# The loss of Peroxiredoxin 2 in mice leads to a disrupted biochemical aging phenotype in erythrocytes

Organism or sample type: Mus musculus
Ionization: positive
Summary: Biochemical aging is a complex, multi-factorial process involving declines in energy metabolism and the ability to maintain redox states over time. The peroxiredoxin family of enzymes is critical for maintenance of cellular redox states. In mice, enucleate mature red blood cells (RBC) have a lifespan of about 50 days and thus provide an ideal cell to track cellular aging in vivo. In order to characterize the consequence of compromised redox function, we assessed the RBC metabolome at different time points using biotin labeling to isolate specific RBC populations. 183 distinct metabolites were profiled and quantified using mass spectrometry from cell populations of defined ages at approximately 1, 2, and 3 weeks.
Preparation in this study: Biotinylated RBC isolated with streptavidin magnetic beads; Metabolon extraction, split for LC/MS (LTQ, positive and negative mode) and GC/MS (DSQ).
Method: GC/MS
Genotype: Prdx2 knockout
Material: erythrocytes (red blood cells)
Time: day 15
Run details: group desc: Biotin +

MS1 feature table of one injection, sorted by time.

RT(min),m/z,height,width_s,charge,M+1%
15.05,280.1,1.3e5,2,-,-
15.05,116.7,7.7e4,2,-,-
15.05,339.4,8.0e4,3,-,-
15.05,248.7,6.3e4,2,-,-
15.05,88.8,6.1e4,1,-,-
15.06,197.2,9.5e4,3,-,-
15.06,163.3,6.0e4,2,-,-
15.07,146.2,1.5e5,2,-,-
15.07,266.4,8.2e4,3,-,-
15.07,95.8,2.5e5,2,-,-
15.07,204.4,1.2e5,4,-,-
15.07,190.2,8.4e4,4,-,-
15.07,117.4,7.9e4,3,-,-
15.08,326.0,1.1e5,2,-,-
15.08,134.2,7.5e4,4,-,-
15.08,71.4,6.9e4,2,-,-
15.08,340.4,1.6e5,4,-,-
15.08,223.2,7.2e4,2,-,-
15.09,323.0,6.1e4,2,-,-
15.09,119.0,1.1e5,12,-,-
15.09,428.4,6.5e4,2,-,-
15.09,285.1,6.2e4,1,-,-
15.10,146.1,1.0e5,2,-,-
15.10,267.1,2.1e5,6,-,-
15.10,72.1,1.9e5,2,-,-
15.10,97.3,6.0e4,1,-,-
15.10,414.8,8.9e4,1,-,-
15.10,91.1,6.8e4,2,-,-
15.11,103.3,7.4e4,1,-,-
15.11,55.2,7.3e4,3,-,-
15.11,475.3,7.2e4,1,-,-
15.11,357.1,6.4e4,12,-,-
15.12,162.9,8.9e4,9,-,-
15.12,315.1,6.2e4,2,-,-
15.12,252.0,6.0e4,2,-,-
15.12,266.1,9.2e4,1,-,-
15.12,203.1,7.7e4,1,-,-
15.12,250.4,6.7e4,2,-,-
15.12,176.2,6.0e4,3,-,-
15.13,279.4,1.2e5,1,-,-
15.13,204.0,7.8e4,2,-,-
15.13,105.1,6.2e4,2,-,-
15.13,428.8,1.0e5,2,-,-
15.13,416.2,6.0e4,7,-,-
15.14,195.1,1.0e5,2,-,-
15.14,219.1,7.3e4,3,-,-
15.14,134.0,1.0e5,1,-,-
15.14,431.2,6.7e4,3,-,-
15.14,103.2,6.2e4,1,-,-
15.14,95.1,6.1e4,1,-,-
15.15,72.1,2.3e5,2,-,-
15.15,269.2,9.2e4,1,-,-
15.15,344.1,6.0e4,4,-,-
15.16,149.0,1.1e5,1,-,-
15.16,284.2,1.0e5,1,-,-
15.16,356.2,9.8e4,2,-,-
15.16,328.1,8.1e4,3,-,-
15.16,279.4,8.4e4,4,-,-
15.16,97.2,7.0e4,1,-,-
15.18,204.7,1.1e5,4,-,-
15.18,253.3,6.9e4,2,-,-
15.18,179.1,6.5e4,2,-,-
15.18,77.0,6.2e4,4,-,-
15.18,176.7,1.0e5,4,-,-
15.18,327.9,9.3e4,2,-,-
15.18,118.6,8.7e4,4,-,-
15.18,324.4,6.9e4,3,-,-
15.18,190.2,1.1e5,3,-,-
15.18,279.0,9.3e4,1,-,-
15.18,103.1,7.9e4,1,-,-
15.18,220.2,7.8e4,1,-,-
15.19,162.9,8.1e4,3,-,-
15.19,71.4,7.4e4,1,-,-
15.19,69.1,7.3e4,2,-,-
15.19,280.1,1.3e5,2,-,-
15.19,132.3,1.2e5,3,-,-
15.20,325.9,9.2e4,2,-,-
15.20,205.2,1.7e5,5,-,-
15.20,204.1,1.2e5,1,-,-
15.20,431.2,7.9e4,3,-,-
15.20,145.2,7.7e4,6,-,-
15.20,134.6,6.2e4,2,-,-
15.20,340.3,1.2e5,2,-,-
15.20,210.1,1.0e5,3,-,-
15.20,354.6,8.4e4,2,-,-
15.20,344.3,8.2e4,2,-,-
15.21,266.3,1.1e5,1,-,-
15.21,401.1,8.2e4,2,-,-
15.21,192.6,1.7e5,2,-,-
15.21,221.6,7.8e4,2,-,-
15.22,248.9,1.2e5,5,-,-
15.22,399.1,6.6e4,4,-,-
15.22,188.9,7.2e4,1,-,-
15.22,130.8,7.0e4,2,-,-
15.23,428.9,1.4e5,2,-,-
15.23,415.1,1.0e5,4,-,-
15.23,356.4,6.8e4,1,-,-
15.23,220.8,1.5e5,2,-,-
15.23,269.2,8.3e4,3,-,-
15.23,265.8,7.5e4,1,-,-
